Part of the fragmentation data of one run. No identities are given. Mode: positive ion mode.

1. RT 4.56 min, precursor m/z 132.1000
69.0700 3
72.9371 100
73.0646 12
75.0260 14
78.9989 8
79.0174 2
79.9966 4
87.0440 10
88.0042 15
89.0019 11
90.9475 8
105.0699 3
113.9636 71
114.0912 2
115.9641 35
116.9675 2
117.9595 13

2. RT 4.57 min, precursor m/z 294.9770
115.0390 22
129.0178 21
137.0232 23
157.0494 100
158.0521 6
186.9693 33
196.9653 5
200.9485 36
205.9900 6
208.9926 4
209.9850 45
225.9549 39
227.9971 6

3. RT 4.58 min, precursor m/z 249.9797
118.0777 19
133.0648 4
133.1012 3
149.0224 3
150.0675 8
160.1246 10
161.0959 100
162.0994 16
176.1193 4

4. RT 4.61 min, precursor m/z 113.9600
67.0541 26
69.0697 74
72.9368 74
79.0540 100
81.0152 26
86.9924 28
91.0711 33
91.9193 32
96.0805 75
97.0644 56
100.1321 60
101.1104 30
101.1172 32
102.1096 62
103.1159 54
104.1379 27

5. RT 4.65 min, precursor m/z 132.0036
72.9370 100
73.0645 9
75.0260 15
78.9987 11
79.9965 4
87.0439 4
88.0039 11
89.0016 4
90.9474 10
113.9635 77
115.9639 28
117.9593 12

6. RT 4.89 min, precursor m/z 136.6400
56.9424 42
72.9370 100
73.0647 29
74.0680 66
74.9526 35
75.0260 10
76.9327 12
81.0698 20
90.9477 77
92.1133 10
100.9321 17
106.9577 12
118.0315 20
118.9423 25
123.1462 13
128.0942 11

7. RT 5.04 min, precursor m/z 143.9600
55.0544 3
83.0854 2
84.9374 2
84.9595 100
85.0646 5
85.9452 6
97.1012 6
103.9554 14
104.0085 9
121.9660 2
122.0193 10
140.9512 2

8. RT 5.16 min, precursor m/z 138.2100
56.9648 8
64.0323 4
65.0386 30
66.0684 3
83.0489 3
84.9593 15
93.0333 40
93.0697 3
93.1058 3
93.9090 6
93.9137 5
93.9851 5
109.9110 6
109.9191 24
111.0438 100
121.1013 3
135.9105 5

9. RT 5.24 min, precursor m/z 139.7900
56.9649 5
65.0386 36
66.0419 3
84.9595 3
93.0333 51
93.0695 3
94.0366 5
95.0490 3
95.0853 4
98.9611 17
111.0438 100
112.0470 12
116.0120 3
116.9716 5

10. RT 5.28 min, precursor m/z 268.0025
50.0496 4
60.9364 4
69.9081 4
81.0570 6
87.9903 5
98.9755 4
98.9838 21
177.0907 52
192.9944 12
195.1014 100

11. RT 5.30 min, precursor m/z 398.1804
147.9249 4
155.1684 5
157.0621 4
158.9905 5
160.9561 14
162.9585 18
164.9835 7
164.9985 19
167.0700 100
169.1802 13
169.1951 7
175.7857 4
178.0732 4
185.1998 3
190.1960 4
200.8074 4
255.1768 3
321.1208 3

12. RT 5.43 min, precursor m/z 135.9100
56.9422 3
59.0821 3
59.9744 3
67.8993 3
68.9966 3
72.9369 5
73.0646 100
74.0678 6
86.1083 3
89.0593 19
89.8797 4
91.0539 3
118.0315 3
132.9920 4

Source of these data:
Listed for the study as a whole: Bacteria, Fungi
Mass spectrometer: Q Exactive Plus
Extract: 50% methanol soak
Method: reverse phase LC-MS/MS, Q Exactive Plus
Material: wood shavings extract
Study: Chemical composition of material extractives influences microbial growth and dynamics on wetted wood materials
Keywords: metabolomics, built environment, wood
